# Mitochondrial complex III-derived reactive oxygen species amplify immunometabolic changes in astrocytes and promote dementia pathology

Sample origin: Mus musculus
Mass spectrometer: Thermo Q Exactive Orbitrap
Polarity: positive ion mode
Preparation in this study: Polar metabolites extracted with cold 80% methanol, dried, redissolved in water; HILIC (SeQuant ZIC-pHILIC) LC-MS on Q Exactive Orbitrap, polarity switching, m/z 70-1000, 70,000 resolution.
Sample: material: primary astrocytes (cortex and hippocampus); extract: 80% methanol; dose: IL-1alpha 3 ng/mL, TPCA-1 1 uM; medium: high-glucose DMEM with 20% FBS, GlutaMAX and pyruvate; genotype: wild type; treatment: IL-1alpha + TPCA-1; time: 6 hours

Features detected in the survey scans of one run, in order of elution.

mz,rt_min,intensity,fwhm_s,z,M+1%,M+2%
98.983,9.82,2.2e5,13,-,-,-
854.304,9.82,1.8e5,7,-,-,-
534.185,9.82,1.7e5,12,-,-,-
545.180,9.82,1.7e5,18,-,-,-
317.166,9.82,1.6e5,8,-,-,-
72.860,9.82,1.4e5,6,-,-,-
660.744,9.82,7.2e4,11,-,-,-
134.296,9.82,6.5e4,9,-,-,-
88.252,9.82,6.0e4,8,-,-,-
911.850,9.84,3.9e5,7,2,82,-
530.190,9.84,3.3e5,15,2,59,-
72.804,9.84,2.9e5,11,-,-,-
446.158,9.84,2.4e5,13,-,-,-
405.634,9.84,2.1e5,11,-,-,-
668.238,9.84,1.7e5,8,-,-,-
71.071,9.84,7.7e4,16,-,-,-
98.982,9.84,7.0e4,13,-,-,-
89.270,9.84,5.0e4,8,-,-,-
89.271,9.84,4.6e4,7,-,-,-
361.209,9.86,3.8e5,11,-,-,-
284.106,9.86,3.8e5,14,-,-,-
658.740,9.86,3.0e5,11,-,-,-
925.341,9.86,2.8e5,11,1,66,-
341.102,9.86,2.6e5,19,-,-,-
922.845,9.86,2.6e5,6,2,73,-
408.642,9.86,2.5e5,13,-,-,-
281.088,9.86,2.1e5,6,-,-,-
631.740,9.86,2.0e5,8,1,46,-
843.276,9.86,1.6e5,9,-,-,-
673.731,9.86,1.5e5,6,-,-,-
621.222,9.86,1.4e5,9,-,-,-
131.547,9.86,1.4e5,12,-,-,-
88.254,9.86,1.3e5,8,-,-,-
72.803,9.86,1.3e5,8,-,-,-
635.157,9.86,6.7e4,19,-,-,-
794.797,9.88,3.6e5,8,-,-,-
602.716,9.88,3.2e5,12,1,24,-
191.102,9.88,2.3e5,7,-,-,-
591.731,9.88,2.2e5,8,-,-,-
810.269,9.88,2.0e5,8,-,-,-
86.096,9.88,2.0e5,15,-,-,-
71.072,9.88,1.9e5,9,-,-,-
100.563,9.88,1.4e5,7,-,-,-
603.217,9.88,8.0e4,12,2,99,-
475.165,9.88,6.8e4,14,-,-,-
670.238,9.88,5.8e4,9,-,-,-
669.736,9.90,1.5e5,9,-,-,-
258.220,9.90,1.3e5,15,-,-,-
87.079,9.90,7.8e4,16,-,-,-
469.197,9.90,7.3e4,15,-,-,-
132.086,9.92,3.1e5,11,-,-,-
913.343,9.92,2.8e5,6,1,42,-
541.185,9.92,1.4e5,12,-,-,-
597.170,9.92,7.4e4,12,-,-,-
249.155,9.93,4.2e5,12,-,-,-
596.715,9.93,4.2e5,6,-,-,-
542.231,9.93,4.0e5,7,-,-,-
190.129,9.93,2.7e5,9,-,-,-
658.239,9.93,1.9e5,6,-,-,-
344.133,9.93,1.8e5,14,-,-,-
531.691,9.93,1.5e5,9,-,-,-
301.088,9.93,6.6e4,7,-,-,-
474.667,9.95,2.3e5,6,-,-,-
657.242,9.95,2.2e5,6,-,-,-
725.242,9.95,2.0e5,7,-,-,-
285.127,9.95,1.9e5,7,-,-,-
949.351,9.95,1.8e5,6,-,-,-
115.050,9.95,1.4e5,11,-,-,-
502.661,9.95,1.4e5,7,-,-,-
72.055,9.95,1.3e5,11,-,-,-
221.011,9.95,1.2e5,12,-,-,-
170.032,9.97,3.5e5,8,-,-,-
614.721,9.97,2.6e5,7,-,-,-
726.765,9.97,1.5e5,5,-,-,-
86.096,9.97,1.4e5,7,-,-,-
231.574,9.97,1.4e5,7,-,-,-
290.104,9.97,1.4e5,6,-,-,-
177.074,9.97,1.4e5,7,-,-,-
530.207,9.97,1.1e5,5,-,-,-
165.054,9.97,7.9e4,8,-,-,-
286.139,9.97,6.9e4,8,-,-,-
386.167,9.97,6.6e4,7,-,-,-
357.612,9.99,3.4e5,6,-,-,-
566.217,9.99,2.8e5,7,-,-,-
340.607,9.99,2.4e5,6,-,-,-
567.220,9.99,1.9e5,5,-,-,-
300.592,9.99,1.8e5,8,-,-,-
540.177,9.99,1.8e5,8,-,-,-
283.098,9.99,1.1e5,7,-,-,-
351.158,9.99,1.1e5,7,-,-,-
124.059,9.99,5.7e4,16,-,-,-
271.584,10.01,2.9e5,8,2,55,-
529.185,10.01,2.1e5,5,2,73,-
579.200,10.01,1.7e5,6,-,-,-
411.147,10.01,1.5e5,13,-,-,-
497.114,10.01,1.3e5,6,-,-,-
648.204,10.03,2.5e5,8,-,-,-
518.195,10.03,2.2e5,7,-,-,-
201.071,10.03,1.9e5,9,-,-,-
400.636,10.03,1.8e5,8,-,-,-
343.164,10.03,1.7e5,14,-,-,-
233.062,10.03,1.7e5,6,-,-,-
243.082,10.03,1.4e5,9,-,-,-
158.165,10.03,1.4e5,22,-,-,-
159.157,10.03,1.3e5,5,-,-,-
218.149,10.03,1.1e5,13,-,-,-
246.087,10.03,1.0e5,6,-,-,-
115.095,10.03,5.6e4,13,-,-,-
306.596,10.03,5.4e4,5,-,-,-
252.077,10.05,2.9e5,11,-,-,-
511.235,10.05,2.2e5,7,-,-,-
120.056,10.05,1.5e5,15,-,-,-
156.048,10.05,1.3e5,15,-,-,-
204.097,10.05,1.1e5,8,-,-,-
355.096,10.05,6.1e4,11,-,-,-
659.735,10.05,6.0e4,7,-,-,-
89.060,10.05,5.9e4,13,-,-,-
297.104,10.05,5.6e4,13,-,-,-
226.079,10.05,5.4e4,12,-,-,-
659.249,10.07,3.7e5,9,-,-,-
405.208,10.07,3.7e5,13,-,-,-
156.062,10.07,3.1e5,11,-,-,-
235.079,10.07,2.8e5,11,-,-,-
156.056,10.07,2.1e5,8,-,-,-
341.107,10.07,2.1e5,6,2,48,-
143.081,10.07,2.0e5,13,-,-,-
366.115,10.07,1.3e5,9,-,-,-
179.055,10.07,1.1e5,18,-,-,-
190.118,10.07,1.1e5,12,-,-,-
487.180,10.07,1.1e5,6,-,-,-
471.149,10.07,6.4e4,9,-,-,-
202.056,10.09,3.7e5,18,-,-,-
330.122,10.09,2.7e5,9,2,43,-
217.066,10.09,2.2e5,7,-,-,-
262.128,10.09,2.0e5,9,-,-,-
359.069,10.09,1.8e5,12,-,-,-
530.685,10.09,1.6e5,8,2,63,-
331.605,10.09,1.6e5,6,-,-,-
332.106,10.09,1.6e5,6,-,-,-
462.156,10.09,1.2e5,12,-,-,-
734.567,10.09,1.2e5,8,-,-,-
311.146,10.09,1.2e5,5,-,-,-
681.232,10.09,9.8e4,9,-,-,-
193.081,10.09,6.5e4,8,-,-,-
543.176,10.09,5.7e4,7,-,-,-
166.107,10.09,5.5e4,20,-,-,-
140.068,10.09,5.0e4,9,-,-,-
344.090,10.11,3.8e5,12,-,-,-
198.097,10.11,3.5e5,36,-,-,-
125.071,10.11,3.2e5,458,-,-,-
112.087,10.11,3.1e5,18,-,-,-
535.234,10.11,2.7e5,8,-,-,-
218.113,10.11,2.7e5,13,-,-,-
367.065,10.11,2.3e5,14,-,-,-
272.017,10.11,2.2e5,21,-,-,-
424.129,10.11,2.1e5,9,-,-,-
139.050,10.11,1.6e5,15,-,-,-
302.119,10.11,1.4e5,5,-,-,-
438.218,10.11,1.1e5,8,-,-,-
230.078,10.11,1.1e5,7,-,-,-
367.164,10.11,9.6e4,17,-,-,-
158.029,10.11,5.5e4,12,-,-,-
164.091,10.13,4.2e5,12,-,-,-
362.154,10.13,4.1e5,11,-,-,-
170.092,10.13,3.9e5,28,-,-,-
331.614,10.13,2.7e5,7,-,-,-
194.117,10.13,2.5e5,20,-,-,-
760.583,10.13,2.3e5,22,1,63,-
213.071,10.13,2.1e5,16,-,-,-
318.129,10.13,1.7e5,5,-,-,-
111.068,10.13,1.7e5,9,-,-,-
120.058,10.13,1.5e5,16,-,-,-
146.081,10.13,1.5e5,22,-,-,-
97.076,10.13,1.4e5,7,-,-,-
402.637,10.13,1.2e5,7,-,-,-
272.108,10.13,1.1e5,9,-,-,-
759.322,10.13,1.0e5,7,-,-,-
203.040,10.13,9.0e4,14,-,-,-
196.073,10.13,5.8e4,8,-,-,-
322.097,10.15,4.3e5,18,1,25,-
199.056,10.15,3.9e5,16,-,-,-
488.177,10.15,2.8e5,14,-,-,-
662.220,10.15,1.9e5,6,1,64,-
308.114,10.15,5.4e4,13,-,-,-
652.182,10.15,5.4e4,6,-,-,-
120.071,10.17,4.2e5,13,-,-,-
177.123,10.17,3.8e5,20,-,-,-
111.055,10.17,2.9e5,26,-,-,-
590.196,10.17,2.3e5,11,-,-,-
91.052,10.17,1.9e5,13,-,-,-
500.111,10.17,1.8e5,12,1,22,-
406.078,10.17,1.3e5,12,-,-,-
159.084,10.17,1.3e5,15,-,-,-
420.074,10.17,1.2e5,12,-,-,-
120.048,10.17,1.0e5,7,-,-,-
88.076,10.17,9.9e4,7,-,-,-
609.130,10.17,8.9e4,6,-,-,-
330.096,10.17,8.8e4,14,-,-,-
227.069,10.17,8.7e4,13,-,-,-
269.039,10.19,3.7e5,9,-,-,-
